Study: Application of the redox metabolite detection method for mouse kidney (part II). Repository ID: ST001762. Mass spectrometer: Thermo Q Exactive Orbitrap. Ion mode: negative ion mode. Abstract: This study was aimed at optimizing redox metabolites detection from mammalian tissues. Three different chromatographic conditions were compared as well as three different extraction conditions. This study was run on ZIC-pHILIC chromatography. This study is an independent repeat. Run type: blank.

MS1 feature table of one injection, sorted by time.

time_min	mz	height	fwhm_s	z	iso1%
7.75	125.061	2.6e4	16	-	-
7.75	256.890	2.6e4	4	-	-
7.77	127.897	3.6e4	7	-	-
7.77	88.988	3.4e4	31	-	-
7.77	221.182	3.4e4	7	-	-
7.77	223.077	3.2e4	6	-	-
7.77	272.883	2.8e4	6	-	-
7.77	242.221	2.6e4	7	-	-
7.77	240.888	2.6e4	4	-	-
7.77	96.009	2.5e4	16	-	-
7.77	242.103	2.4e4	4	-	-
7.80	241.145	4.9e4	15	-	-
7.80	194.082	3.8e4	16	-	-
7.80	234.158	3.2e4	9	-	-
7.80	419.859	3.1e4	4	-	-
7.80	235.134	3.0e4	4	-	-
7.80	431.031	2.9e4	6	-	-
7.80	410.825	2.8e4	6	-	-
7.80	207.012	2.7e4	6	-	-
7.80	239.871	2.6e4	7	-	-
7.82	170.082	4.5e4	100	-	-
7.82	141.092	4.1e4	19	-	-
7.82	440.861	3.2e4	7	-	-
7.82	454.318	2.5e4	4	-	-
7.85	137.036	5.1e4	34	-	-
7.85	219.940	3.8e4	22	-	-
7.85	136.863	3.3e4	7	-	-
7.85	150.002	3.2e4	15	-	-
7.85	213.143	3.2e4	18	-	-
7.85	201.113	2.6e4	7	-	-
7.85	137.987	2.5e4	7	-	-
7.85	182.931	2.4e4	10	-	-
7.87	137.024	3.4e4	36	-	-
7.87	436.828	3.3e4	4	-	-
7.87	105.056	3.3e4	25	-	-
7.87	348.883	2.7e4	4	-	-
7.87	220.887	2.5e4	7	-	-
7.90	336.869	4.1e4	9	-	-
7.90	520.813	3.4e4	6	-	-
7.90	131.071	3.2e4	9	-	-
